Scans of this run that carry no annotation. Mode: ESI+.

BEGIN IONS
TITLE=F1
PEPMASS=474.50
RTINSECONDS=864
137.0587 14
184.0728 13
217.0163 15
221.0809 17
315.0537 12
339.2671 11
341.0147 21
369.1198 9
414.3016 100
415.3022 47
416.3111 10
429.0874 23
430.0893 11
432.3090 55
433.3070 24
445.1170 32
446.1161 12
447.1179 12
450.3147 32
451.2277 12
451.3175 12
454.2816 11
456.3302 17
457.1832 20
460.1844 12
465.3452 13
467.2006 20
472.2990 84
END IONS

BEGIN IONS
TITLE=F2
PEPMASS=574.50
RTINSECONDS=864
217.0175 84
235.0990 54
285.0457 45
315.0494 55
345.2797 51
363.2917 100
399.3054 34
441.0829 38
455.0974 58
458.1089 38
472.1211 33
475.1316 33
539.3205 39
541.3847 38
555.2878 45
557.3260 46
558.4222 62
559.2958 58
561.3869 45
563.3278 62
564.3029 43
565.3007 45
567.2825 50
569.1768 64
569.3072 73
569.4147 34
570.3240 46
571.2943 88
END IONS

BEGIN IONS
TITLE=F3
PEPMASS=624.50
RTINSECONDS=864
221.0849 19
281.0549 20
355.0671 76
356.0724 29
371.1063 14
399.3260 16
601.3094 23
602.3038 14
606.2435 14
606.3500 14
607.2878 17
607.4229 15
609.3289 18
609.4263 15
610.1783 100
611.1939 53
611.3109 20
612.1884 40
613.1859 31
613.3005 70
614.3030 24
615.3024 33
615.4380 30
616.4135 15
617.4445 16
619.4899 15
621.3021 17
622.2673 16
END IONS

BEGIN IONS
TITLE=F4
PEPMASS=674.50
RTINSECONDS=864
302.2159 45
341.0170 62
355.0738 50
429.0961 57
430.0935 45
464.2803 42
482.2984 100
500.3226 70
526.2346 64
651.2491 41
651.3594 54
653.3467 91
654.3320 48
655.2705 75
657.3295 88
658.3270 57
659.4210 50
660.3073 47
660.4140 50
661.3072 54
663.2709 98
663.4023 54
664.2892 42
664.4095 43
665.3224 70
666.2883 72
670.3478 63
671.2564 62
END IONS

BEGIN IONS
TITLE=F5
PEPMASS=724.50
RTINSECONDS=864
416.2163 33
526.2295 41
527.2977 39
541.3102 33
701.2237 35
701.3651 67
702.3649 34
703.1916 37
703.3096 56
704.3474 54
705.3232 33
705.5916 30
706.3270 30
709.3852 83
710.3855 28
711.4330 30
712.4645 34
713.3621 70
714.2979 57
714.4167 36
715.3126 100
716.3306 28
717.2161 36
717.3497 64
718.3293 26
719.4939 34
720.4810 30
722.4141 40
END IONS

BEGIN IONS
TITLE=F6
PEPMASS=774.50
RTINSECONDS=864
120.0801 38
184.0735 42
302.2078 26
503.1125 26
561.3730 29
599.3593 32
684.3642 24
706.3665 22
750.8155 23
751.2081 23
752.4350 24
755.4072 36
756.3523 23
756.5178 41
758.2189 59
758.5643 100
759.2270 28
759.5637 32
760.2256 26
760.6011 44
762.2766 23
763.2469 28
764.5014 23
766.3752 26
767.4441 23
769.4198 45
771.3904 28
772.4500 68
END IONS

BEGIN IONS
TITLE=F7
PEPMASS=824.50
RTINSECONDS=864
86.0957 40
120.0787 100
136.0759 57
147.0769 26
159.0891 24
248.1243 35
398.1877 23
416.2122 87
417.2093 26
440.2103 22
702.3290 37
703.3566 22
726.3593 27
796.4006 24
804.9667 25
805.5018 29
808.5484 22
809.3981 26
810.4298 33
810.7665 32
810.9441 24
812.5308 33
813.3093 23
815.4276 65
816.4217 50
817.2938 26
818.5185 24
820.3309 31
END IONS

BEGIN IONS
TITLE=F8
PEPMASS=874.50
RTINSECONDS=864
86.0951 29
120.0794 81
129.1012 22
136.0753 55
147.0768 25
248.1269 34
270.1477 21
288.1570 21
416.2145 100
417.2172 25
488.2835 23
544.2806 20
556.2790 23
645.3378 23
702.3528 35
703.3527 28
796.4036 28
844.5339 22
851.4207 21
852.5363 22
853.4069 22
854.3901 25
855.4720 29
860.4860 23
864.2257 25
871.4354 22
872.9738 22
END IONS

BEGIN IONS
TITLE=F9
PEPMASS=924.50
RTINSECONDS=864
86.0974 19
120.0810 63
136.0770 43
147.0770 29
248.1244 40
270.1469 16
288.1579 29
398.2085 22
416.2156 100
417.2148 25
544.2708 16
556.2744 19
684.3346 18
702.3433 46
703.3458 15
797.4135 16
815.4192 16
900.3253 15
909.4799 17
913.3143 17
916.5445 24
917.3079 17
918.6312 29
919.8324 16
922.1757 15
END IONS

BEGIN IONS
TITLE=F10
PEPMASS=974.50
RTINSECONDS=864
86.0965 14
120.0817 38
130.0519 13
136.0774 32
147.0776 24
248.1271 32
270.1471 17
288.1554 31
398.2051 22
416.2144 100
417.2193 26
544.2755 13
556.2744 13
574.2772 16
684.3348 15
702.3443 51
703.3400 26
739.3740 13
740.3016 21
815.4256 13
944.4603 14
965.4888 13
967.5108 16
968.5082 19
970.8927 15
971.8461 14
972.8545 14
END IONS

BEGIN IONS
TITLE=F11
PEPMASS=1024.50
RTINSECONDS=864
120.0818 29
136.0770 26
147.0777 22
248.1243 28
270.1484 20
288.1559 33
398.2021 18
416.2150 100
417.2168 16
556.2820 19
574.2894 15
645.3209 19
684.3306 19
702.3427 56
703.3535 18
815.4406 16
816.4240 14
944.4983 15
1006.5351 21
1009.6066 15
END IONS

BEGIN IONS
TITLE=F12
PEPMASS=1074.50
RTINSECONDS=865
120.0780 21
136.0757 18
147.0766 21
248.1248 24
270.1429 17
288.1562 48
398.2015 31
416.2152 100
417.2209 26
556.2738 19
702.3340 47
703.3439 21
815.4304 20
944.4508 18
1070.9475 16
END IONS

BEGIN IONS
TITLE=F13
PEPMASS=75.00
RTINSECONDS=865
53.0011 13
53.0384 4
56.0485 8
59.0478 100
60.0453 16
60.0801 10
65.0413 4
69.0448 8
70.0616 6
END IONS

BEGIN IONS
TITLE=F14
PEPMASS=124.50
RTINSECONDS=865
51.0235 17
53.0373 13
55.0540 23
58.0652 100
59.0489 89
59.0717 30
65.0393 66
67.0423 12
72.0800 26
73.0655 16
77.0382 35
78.0386 21
79.0527 15
85.0610 11
91.0567 11
92.0511 9
93.0595 10
103.0533 10
106.0737 15
107.0781 11
109.0113 17
109.0693 11
111.0978 12
116.0669 10
118.0868 97
121.0275 35
122.0360 9
122.0970 11
END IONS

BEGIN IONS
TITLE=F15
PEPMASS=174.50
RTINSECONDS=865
84.0818 15
84.9586 18
89.0586 12
91.0534 14
93.0652 19
110.0693 16
115.0517 16
116.0566 18
120.0849 15
127.0538 13
128.0625 15
130.0649 15
135.0418 25
135.1001 30
149.0207 70
149.1203 17
150.0235 14
151.1138 13
154.0759 15
155.1056 18
158.1519 100
162.1138 17
163.0371 23
167.1118 19
169.0822 15
170.0987 29
171.1056 38
171.1432 13
END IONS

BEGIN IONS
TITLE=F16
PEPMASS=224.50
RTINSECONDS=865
77.0379 35
81.0689 26
95.0851 13
123.0419 15
128.0642 14
129.0664 23
133.1003 16
135.1179 14
137.0592 19
141.0012 23
145.1018 13
146.0647 14
149.0205 100
149.1315 13
150.0252 14
162.0596 12
165.0626 14
166.0584 16
173.0803 15
175.1449 29
188.0672 13
189.0999 31
203.1350 21
205.1601 30
207.1660 24
217.1059 31
219.1792 15
220.1806 14
END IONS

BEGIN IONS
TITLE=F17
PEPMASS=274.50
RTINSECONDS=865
121.0292 3
149.0246 100
150.0276 13
161.0962 3
171.1380 5
201.0466 3
205.0871 8
256.3018 8
END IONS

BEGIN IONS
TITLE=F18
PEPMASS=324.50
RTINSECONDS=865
81.0707 21
112.8961 26
114.8943 15
133.0954 21
135.1178 15
165.1666 40
189.1639 29
197.9303 15
207.1756 15
217.0194 18
240.2344 16
256.2674 16
279.2322 69
283.1742 16
285.1950 44
291.2153 19
300.3322 15
302.2193 41
307.2407 21
309.1646 17
311.1598 17
314.3423 100
315.3531 19
317.1121 15
317.2546 26
318.2920 93
319.3000 29
320.2927 36
END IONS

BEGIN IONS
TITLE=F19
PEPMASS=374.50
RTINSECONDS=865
105.0704 100
112.8953 12
113.0599 64
121.0644 19
129.0536 13
133.1002 14
149.0231 47
157.1054 12
177.1242 11
213.1643 11
223.1430 11
297.1995 13
325.2289 13
327.2590 12
351.2154 12
353.2139 42
354.2277 18
355.0747 26
355.2646 46
356.2687 28
357.2820 13
362.3271 34
364.3286 11
369.1721 15
369.2949 13
370.3458 23
371.2439 20
372.3074 19
END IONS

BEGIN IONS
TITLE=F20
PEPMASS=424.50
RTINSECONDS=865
105.0692 28
113.0593 8
121.0644 19
129.0544 5
147.0651 7
158.0818 4
201.1656 6
215.1784 4
221.0870 4
267.1237 12
295.1004 6
321.2579 9
339.2677 14
340.2684 5
355.2615 6
373.2752 5
387.1804 47
388.1783 15
409.1615 50
410.1618 23
411.1777 4
413.1622 7
413.2676 4
414.2986 100
415.3025 30
416.3126 10
417.3145 7
419.2171 4
END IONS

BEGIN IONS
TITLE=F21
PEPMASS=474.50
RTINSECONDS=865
137.0584 18
147.0652 12
184.0728 14
205.0825 10
217.0170 21
221.0817 14
235.0942 13
281.0517 12
301.0374 11
339.2624 15
341.0148 30
414.2999 100
415.3008 43
416.3117 14
429.0833 19
432.3060 49
433.3099 18
445.1138 21
450.3218 45
451.3235 19
453.2126 11
454.2830 16
456.3301 17
457.1817 17
459.1805 12
467.2022 19
469.2475 19
472.3017 79
END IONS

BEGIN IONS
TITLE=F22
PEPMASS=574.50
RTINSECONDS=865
217.0154 81
315.0521 65
337.2729 32
345.2792 34
363.2888 51
367.3022 33
378.3012 33
381.2936 36
551.3454 49
553.2560 45
554.2866 56
556.3741 38
557.2905 100
557.4133 37
558.4203 49
559.2746 40
559.3997 34
561.2147 46
561.3148 37
562.2774 33
563.3486 43
563.4065 33
564.3558 36
566.3545 64
567.2940 38
569.1760 38
569.2878 56
571.3104 76
END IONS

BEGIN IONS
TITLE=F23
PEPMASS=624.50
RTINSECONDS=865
221.0844 19
281.0517 16
355.0708 69
356.0710 29
357.0708 23
399.3257 18
601.2172 12
601.2944 26
603.2545 14
605.3936 14
606.3248 17
607.4363 23
609.3372 16
609.4583 16
610.1859 100
611.1750 71
612.1783 43
613.2004 28
613.2985 50
613.4200 13
614.2994 14
615.3193 35
615.4280 20
616.4378 18
617.4627 16
618.4219 14
619.4862 30
621.2802 17
END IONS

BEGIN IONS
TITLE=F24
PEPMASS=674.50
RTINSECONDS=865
285.1855 34
302.2129 70
341.0186 36
355.0658 33
409.1685 32
429.0882 60
464.2720 34
482.2944 78
500.2984 26
501.3178 30
632.1850 33
653.3590 72
654.3491 32
655.2913 49
655.3502 32
656.2916 56
657.2214 37
657.3365 68
658.3464 32
659.3275 48
660.2103 50
661.3156 27
663.2776 63
665.2767 55
667.3347 31
669.1851 30
671.2325 100
672.3523 46
END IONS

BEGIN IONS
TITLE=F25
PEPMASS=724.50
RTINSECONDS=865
184.0776 32
409.1580 29
416.2169 29
425.1411 30
648.9141 29
669.1921 28
700.4194 28
701.2375 67
701.3358 70
702.3530 100
703.3358 55
703.4056 35
704.2476 38
705.1730 35
705.3333 50
706.4026 41
707.3739 44
708.4238 32
710.3524 48
711.4502 26
715.3439 82
716.3195 44
717.3574 86
718.2689 29
718.3079 27
720.4222 30
720.5002 28
721.3181 28
END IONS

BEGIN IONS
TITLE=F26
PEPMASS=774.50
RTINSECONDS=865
120.0801 96
129.1020 28
130.0567 32
136.0749 54
184.0719 71
409.1698 43
416.2032 35
431.2240 27
561.3803 32
597.3488 32
702.3448 30
703.3793 29
737.4456 29
754.4492 43
757.3671 53
758.2237 45
758.5712 100
759.3761 34
759.5676 55
760.5880 29
761.2819 29
763.2314 27
763.3795 36
766.4353 34
767.4215 44
769.4138 35
770.2151 29
771.3277 28
END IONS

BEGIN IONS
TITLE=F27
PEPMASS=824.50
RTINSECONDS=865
86.0957 25
120.0802 90
136.0755 61
147.0748 22
159.0939 23
248.1221 31
270.1436 21
398.1960 38
416.2104 100
425.1325 66
426.1451 28
427.1444 21
544.2780 26
556.2662 22
626.2756 20
702.3425 37
703.3373 28
724.3092 22
739.3887 33
740.3912 21
800.4106 27
812.4803 24
814.3887 24
815.4440 48
816.4316 42
820.1980 25
820.5237 21
821.5359 35
END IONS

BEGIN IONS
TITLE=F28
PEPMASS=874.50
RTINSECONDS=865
86.0946 25
120.0784 81
136.0743 59
147.0752 20
159.0896 20
248.1233 30
270.1432 29
288.1540 28
398.1968 23
416.2090 100
417.2166 27
526.2569 23
544.2767 22
556.2718 30
574.2731 22
684.3326 18
702.3382 64
703.3511 30
832.1101 18
850.5696 22
853.4370 21
854.3791 21
855.4006 19
857.5720 21
859.3019 18
868.5444 19
871.7783 25
END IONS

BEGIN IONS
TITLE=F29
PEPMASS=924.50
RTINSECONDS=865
86.0952 25
120.0794 63
136.0752 55
147.0753 26
248.1205 41
270.1415 16
288.1572 25
398.2010 25
416.2118 100
417.2175 26
544.2651 20
556.2664 21
684.3300 17
702.3369 46
703.3375 22
906.4846 18
910.7504 19
913.2763 18
914.3736 16
915.4922 22
918.6460 16
919.4379 21
919.7123 22
919.9342 19
922.1099 24
922.9856 27
END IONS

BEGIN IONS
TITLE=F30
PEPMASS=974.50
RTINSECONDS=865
120.0795 42
136.0745 32
147.0753 25
248.1248 38
270.1437 16
288.1535 35
398.2001 37
416.2133 100
417.2153 24
544.2712 14
556.2708 19
574.2797 16
684.3216 24
702.3387 49
703.3436 19
815.4368 16
953.2863 16
963.8394 13
969.9407 16
971.8087 19
971.9727 19
972.3631 19
972.6984 21
972.9152 17
END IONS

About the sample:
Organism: Homo sapiens
Acquired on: TripleTOF 5600+
Clinical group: NASH without carcinoma
Method: SWATH positive mode
Material: serum
Dataset: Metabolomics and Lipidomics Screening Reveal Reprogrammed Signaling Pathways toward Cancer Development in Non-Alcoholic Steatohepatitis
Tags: NASH, HCC, Cancer, Metabolomics
